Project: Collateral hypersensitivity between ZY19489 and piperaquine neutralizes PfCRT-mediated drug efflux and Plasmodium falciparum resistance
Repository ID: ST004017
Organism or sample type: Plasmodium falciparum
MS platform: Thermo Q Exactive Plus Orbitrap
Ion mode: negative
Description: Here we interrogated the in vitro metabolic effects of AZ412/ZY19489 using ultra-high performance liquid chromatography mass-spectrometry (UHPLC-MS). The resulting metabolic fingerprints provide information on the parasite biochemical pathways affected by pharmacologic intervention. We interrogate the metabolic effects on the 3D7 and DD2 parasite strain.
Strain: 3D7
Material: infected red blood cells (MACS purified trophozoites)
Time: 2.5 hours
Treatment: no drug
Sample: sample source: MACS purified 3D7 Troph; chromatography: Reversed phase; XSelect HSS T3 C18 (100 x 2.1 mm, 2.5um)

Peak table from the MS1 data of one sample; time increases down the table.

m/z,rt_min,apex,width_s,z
433.330,21.37,8.9e4,5,-
299.224,21.37,8.1e4,17,-
393.314,21.38,2.7e5,8,1
337.237,21.38,1.6e5,9,-
511.377,21.38,1.2e5,8,-
313.251,21.38,6.5e4,5,-
433.358,21.39,5.1e5,7,1
403.298,21.39,3.4e5,7,1
528.476,21.39,2.9e5,8,1
371.329,21.39,1.9e5,15,1
395.366,21.39,1.8e5,7,1
634.581,21.39,1.5e5,5,1
397.382,21.39,1.3e5,8,1
431.343,21.39,1.0e5,8,-
550.461,21.39,8.7e4,8,-
504.432,21.39,5.8e4,5,-
306.209,21.40,4.1e5,5,1
416.313,21.40,2.2e5,6,1
487.377,21.40,8.0e4,74,-
474.264,21.40,6.1e4,6,-
378.339,21.41,2.1e5,6,1
361.272,21.41,8.7e4,5,-
460.377,21.41,6.8e4,7,-
441.290,21.41,6.6e4,10,-
269.213,21.42,5.8e5,5,1
424.345,21.42,4.9e5,6,1
465.335,21.42,4.6e5,6,1
407.270,21.42,3.3e5,6,1
445.322,21.42,2.9e5,8,1
512.445,21.42,1.3e5,13,1
466.392,21.42,1.1e5,6,-
431.314,21.43,5.8e5,6,1
403.275,21.43,2.3e5,11,-
341.282,21.43,1.3e5,6,-
792.723,21.43,1.2e5,5,1
417.299,21.43,9.6e4,6,-
499.341,21.43,7.2e4,70,-
579.476,21.44,1.3e5,21,1
471.346,21.44,1.3e5,12,1
405.272,21.44,6.9e4,11,-
539.445,21.44,6.4e4,13,-
795.521,21.44,5.8e4,45,-
425.304,21.45,5.6e5,6,1
519.401,21.45,4.6e5,6,1
509.364,21.45,3.5e5,7,1
495.380,21.45,2.8e5,8,1
518.405,21.45,2.0e5,6,-
416.303,21.45,9.0e4,8,-
364.299,21.45,5.9e4,4,-
474.398,21.46,5.4e5,7,-
407.330,21.46,5.4e5,6,1
404.307,21.46,3.3e5,5,-
540.440,21.46,1.1e5,18,-
406.304,21.46,1.1e5,5,1
374.256,21.46,1.0e5,6,-
306.245,21.46,9.5e4,5,-
327.255,21.46,5.8e4,5,-
374.293,21.46,5.7e4,4,-
337.207,21.47,3.7e5,5,1
428.351,21.47,3.3e5,6,1
363.267,21.47,7.3e4,7,-
502.388,21.47,6.6e4,6,-
827.761,21.47,5.8e4,4,-
526.461,21.48,5.8e5,9,1
449.353,21.48,8.2e4,9,-
510.418,21.48,6.2e4,7,-
376.288,21.48,6.1e4,9,-
470.398,21.49,1.4e5,8,1
473.398,21.49,6.5e4,11,-
441.335,21.50,3.0e5,9,1
373.264,21.50,2.7e5,10,1
569.512,21.50,1.4e5,15,-
424.328,21.50,6.2e4,13,-
573.376,21.50,6.1e4,4,-
469.403,21.51,2.8e5,9,-
378.249,21.51,1.8e5,5,-
412.320,21.51,1.2e5,5,-
478.392,21.51,5.7e4,12,-
307.196,21.52,5.3e5,5,1
653.304,21.52,2.5e5,5,1
334.242,21.52,2.2e5,5,1
304.229,21.52,1.6e5,5,1
597.307,21.52,1.0e5,5,-
377.253,21.52,1.0e5,6,-
431.306,21.52,7.1e4,9,-
333.246,21.52,6.0e4,4,-
495.346,21.53,2.5e5,7,1
489.280,21.53,1.1e5,5,-
309.256,21.53,1.0e5,7,-
485.223,21.53,9.9e4,15,-
507.382,21.53,7.5e4,12,-
501.356,21.53,6.6e4,15,-
568.508,21.54,3.8e5,16,-
401.340,21.54,2.5e5,7,1
346.240,21.54,2.1e5,7,1
487.264,21.54,1.1e5,5,1
391.298,21.55,8.4e4,7,-
330.267,21.55,8.1e4,7,-
332.225,21.56,1.3e5,10,1
387.288,21.56,5.9e4,10,-
355.298,21.57,5.4e5,7,1
443.351,21.57,1.1e5,14,1
522.286,21.57,9.9e4,6,-
448.309,21.58,8.2e4,10,-
418.294,21.58,7.3e4,5,-
333.209,21.58,7.2e4,5,-
468.335,21.58,7.1e4,6,-
556.472,21.58,6.2e4,13,-
429.371,21.58,5.7e4,14,-
554.456,21.59,2.3e5,5,1
357.314,21.59,1.7e5,7,1
417.335,21.59,1.4e5,7,1
485.434,21.59,1.2e5,21,1
500.409,21.59,1.1e5,8,-
349.251,21.59,1.0e5,6,-
473.340,21.59,6.1e4,14,-
630.526,21.59,5.9e4,15,-
342.266,21.60,1.7e5,7,1
771.522,21.61,1.5e5,54,-
611.156,21.61,1.2e5,6,1
483.275,21.61,6.4e4,5,-
834.533,21.61,5.8e4,64,1
451.356,21.62,1.4e5,12,1
403.319,21.62,1.4e5,44,-
552.404,21.62,7.9e4,19,-
290.214,21.62,6.9e4,11,-
783.699,21.62,6.6e4,4,-
485.398,21.63,7.9e4,17,-
344.282,21.63,7.2e4,6,-
407.270,21.63,6.3e4,8,-
339.303,21.64,2.4e5,7,1
532.420,21.65,5.0e5,6,-
855.792,21.65,4.2e5,5,1
271.229,21.65,4.2e5,5,1
503.425,21.65,1.5e5,6,1
877.774,21.65,1.4e5,5,1
485.351,21.65,1.3e5,7,1
561.408,21.65,9.0e4,5,-
463.369,21.65,8.9e4,6,-
428.378,21.65,6.2e4,5,-
560.412,21.65,6.1e4,5,-
547.432,21.65,5.8e4,6,-
346.261,21.65,5.7e4,11,-
625.339,21.66,1.1e5,6,-
415.309,21.66,7.3e4,8,-
531.424,21.66,6.7e4,5,-
381.233,21.67,2.1e5,5,1
459.338,21.67,1.9e5,6,1
765.687,21.67,1.0e5,6,1
759.668,21.67,7.2e4,6,1
493.402,21.67,6.1e4,23,-
390.249,21.68,3.0e5,5,1
441.407,21.68,1.4e5,6,1
433.358,21.68,9.9e4,7,-
346.242,21.69,5.4e5,5,1
486.393,21.69,2.6e5,41,-
596.576,21.69,1.5e5,8,1
389.253,21.69,1.5e5,5,-
345.245,21.69,1.4e5,5,-
458.406,21.69,1.1e5,7,-
420.278,21.69,9.6e4,13,-
366.228,21.69,8.3e4,5,-
772.525,21.69,7.9e4,38,-
380.213,21.69,7.2e4,5,-
427.405,21.69,5.7e4,6,-
442.367,21.70,1.3e5,6,1
313.240,21.70,9.6e4,19,-
510.429,21.70,7.8e4,5,-
392.265,21.70,7.0e4,6,-
456.335,21.70,6.2e4,11,-
399.305,21.71,4.7e5,9,-
286.240,21.71,3.7e5,7,1
443.313,21.71,2.1e5,8,1
373.272,21.71,1.5e5,7,-
395.246,21.71,1.1e5,6,-
442.315,21.71,9.4e4,7,-
452.340,21.71,7.8e4,17,-
348.258,21.71,6.5e4,5,-
393.351,21.72,7.3e4,23,-
597.307,21.73,2.3e5,6,1
554.492,21.73,2.1e5,11,1
416.285,21.73,1.6e5,8,1
338.272,21.73,1.4e5,7,1
460.292,21.73,1.0e5,8,-
500.372,21.73,1.0e5,13,-
487.397,21.73,6.9e4,36,-
578.493,21.73,6.0e4,17,-
481.366,21.74,1.8e5,15,1
614.514,21.74,5.8e4,20,-
478.319,21.75,7.5e4,6,-
425.377,21.75,6.1e4,8,-
511.450,21.76,1.5e5,24,1
530.461,21.76,1.1e5,9,-
531.457,21.77,5.1e5,8,1
774.541,21.77,1.7e5,62,-
379.298,21.77,1.1e5,7,1
474.398,21.78,5.8e5,5,-
518.405,21.78,2.1e5,5,-
431.342,21.78,1.6e5,12,-
507.346,21.78,9.2e4,7,-
565.427,21.78,9.2e4,9,1
827.761,21.78,7.2e4,4,1
471.336,21.78,6.2e4,6,-
509.365,21.79,4.9e5,5,1
455.424,21.79,4.4e5,6,1
519.401,21.79,4.2e5,5,1
495.380,21.79,4.0e5,6,1
425.260,21.79,1.3e5,5,-
449.353,21.79,6.9e4,7,-
499.341,21.79,5.9e4,8,-
272.224,21.80,4.0e5,5,1
773.537,21.80,3.6e5,67,-
517.441,21.80,8.0e4,6,-
551.443,21.80,7.3e4,9,-
575.464,21.80,6.5e4,8,-
483.346,21.81,4.1e5,7,1
522.286,21.81,2.0e5,6,1
428.315,21.82,4.0e5,7,1
459.338,21.82,2.6e5,5,1
339.292,21.82,9.4e4,6,-
459.302,21.82,7.9e4,8,-
559.435,21.83,1.2e5,7,1
482.407,21.83,5.7e4,9,-
421.322,21.85,6.5e4,6,-
447.363,21.86,1.6e5,6,1
427.356,21.86,6.7e4,17,-
427.320,21.87,1.5e5,15,-
469.287,21.87,7.0e4,5,-
496.378,21.87,6.5e4,6,-
529.344,21.87,6.0e4,8,-
304.230,21.88,2.0e5,6,1
478.393,21.89,1.6e5,7,1
388.288,21.89,6.9e4,8,-
492.408,21.90,3.7e5,7,1
392.330,21.90,6.2e4,6,-
359.293,21.91,1.3e5,18,1
414.288,21.91,6.8e4,8,-
382.298,21.92,4.8e5,6,1
299.261,21.92,1.2e5,6,1
365.283,21.92,9.0e4,9,-
297.281,21.92,7.6e4,14,-
412.309,21.92,6.6e4,9,-
568.508,21.93,4.9e5,14,1
385.309,21.93,1.9e5,8,1
445.359,21.93,7.0e4,6,-
351.223,21.94,2.6e5,6,1
447.326,21.94,8.7e4,7,1
630.526,21.94,7.2e4,13,1
346.240,21.95,1.9e5,6,1
521.398,21.96,2.0e5,6,1
538.461,21.96,5.8e4,11,-
484.378,21.97,4.4e5,7,1
500.325,21.97,1.8e5,7,1
501.357,21.97,1.1e5,6,1
397.334,21.97,6.8e4,20,-
653.305,21.97,6.5e4,6,1
485.362,21.98,3.7e5,7,1
476.281,21.98,2.3e5,7,1
406.346,21.98,1.7e5,10,-
527.465,21.98,1.7e5,9,1
408.314,21.98,1.2e5,10,1
334.240,21.98,8.6e4,7,-
539.445,21.98,7.7e4,12,-
510.419,21.98,7.6e4,8,-
321.212,21.99,3.4e5,5,1
343.298,21.99,6.1e4,19,-
374.293,22.00,6.6e4,6,-
314.235,22.00,5.7e4,6,-
455.351,22.01,2.6e5,8,1
434.293,22.01,1.5e5,8,1
444.346,22.01,1.0e5,8,-
389.291,22.01,7.8e4,11,-
431.306,22.01,6.1e4,8,-
345.283,22.02,3.5e5,11,1
344.287,22.02,7.4e4,11,-
481.283,22.02,7.2e4,7,-
365.269,22.02,6.7e4,13,-
317.213,22.03,3.6e5,14,1
579.477,22.03,1.3e5,18,1
336.256,22.03,9.7e4,7,-
338.272,22.03,8.9e4,7,-
363.223,22.04,1.2e5,6,-
376.324,22.04,6.2e4,10,-
343.267,22.05,2.2e5,11,-
427.375,22.05,1.1e5,6,-
327.256,22.06,2.7e5,20,-
498.356,22.06,1.3e5,6,-
391.311,22.06,7.7e4,12,-
485.351,22.07,1.6e5,6,1
532.420,22.08,4.2e5,6,-
855.792,22.08,4.0e5,4,1
877.773,22.08,2.2e5,5,1
503.425,22.08,1.4e5,5,1
625.339,22.08,1.4e5,6,1
759.668,22.08,1.1e5,6,1
463.369,22.08,9.1e4,6,-
561.408,22.08,8.8e4,5,-
560.412,22.08,7.0e4,5,-
428.379,22.08,7.0e4,5,-
586.519,22.08,6.6e4,8,-
493.402,22.08,6.4e4,8,-
328.259,22.09,5.7e4,21,-
299.260,22.10,1.3e5,6,-
373.309,22.10,1.2e5,8,-
458.354,22.11,6.7e4,7,-
783.698,22.12,7.3e4,4,-
570.524,22.13,7.0e4,11,-
391.276,22.14,5.7e5,5,1
455.424,22.14,2.5e5,6,1
482.398,22.14,1.6e5,7,1
477.336,22.14,8.2e4,6,-
329.193,22.14,6.9e4,6,-
517.441,22.14,6.4e4,7,-
411.325,22.15,3.0e5,10,1
401.304,22.15,1.5e5,8,1
354.267,22.15,1.4e5,8,1
414.288,22.17,2.1e5,7,1
321.245,22.17,7.4e4,6,-
447.338,22.18,4.1e5,7,1
395.249,22.18,1.7e5,6,1
556.472,22.19,1.1e5,9,1
474.357,22.19,5.8e4,7,-
297.245,22.20,2.0e5,6,1
578.493,22.20,1.8e5,10,1
339.303,22.20,1.6e5,7,1
444.347,22.20,1.5e5,7,1
497.398,22.21,2.2e5,7,1
508.403,22.21,5.9e4,12,-
466.367,22.22,1.5e5,6,1
431.343,22.22,1.5e5,12,1
286.240,22.22,1.3e5,7,1
571.446,22.22,9.8e4,7,1
483.383,22.23,5.2e5,7,1
439.320,22.23,1.2e5,8,1
433.359,22.23,7.9e4,7,-
327.303,22.23,7.3e4,7,-
395.366,22.24,5.3e5,7,1
469.403,22.25,4.9e5,7,1
447.346,22.25,1.5e5,6,1
445.359,22.25,1.1e5,6,1
441.408,22.26,1.2e5,14,1
459.398,22.26,1.1e5,6,1
475.357,22.26,7.7e4,12,-
380.283,22.27,1.7e5,15,1
582.451,22.27,8.9e4,11,1
435.361,22.28,1.5e5,6,1
478.393,22.30,2.9e5,8,1
472.378,22.30,1.5e5,9,1
407.366,22.30,1.2e5,8,1
357.314,22.31,1.0e5,15,1
446.276,22.31,5.8e4,6,-
387.325,22.33,5.1e5,14,-
429.372,22.33,3.2e5,10,1
380.263,22.33,1.3e5,5,1
439.276,22.33,1.2e5,6,1
424.271,22.33,7.4e4,5,-
454.356,22.34,3.7e5,6,1
430.331,22.34,1.9e5,7,1
460.321,22.34,1.6e5,6,1
299.261,22.34,1.3e5,6,1
326.272,22.34,1.2e5,7,1
269.250,22.35,3.3e5,11,1
469.440,22.36,3.4e5,6,1
531.457,22.36,8.1e4,6,1
371.330,22.38,6.7e4,8,-
464.341,22.39,1.0e5,6,-
512.482,22.39,7.0e4,8,1
510.419,22.40,1.8e5,7,1
403.308,22.40,9.5e4,8,-
483.302,22.40,7.2e4,6,-
441.252,22.41,8.0e4,9,-
341.282,22.42,1.9e5,7,1
361.221,22.42,9.4e4,6,-
289.220,22.43,4.0e5,6,1
299.203,22.43,3.8e5,6,1
309.206,22.43,1.7e5,6,1
433.359,22.43,1.0e5,7,1
288.224,22.43,9.9e4,6,-
323.191,22.43,8.9e4,6,-
332.231,22.43,8.4e4,6,-
440.352,22.43,5.8e4,6,-
333.228,22.44,1.8e5,6,1
473.266,22.45,7.5e4,4,-
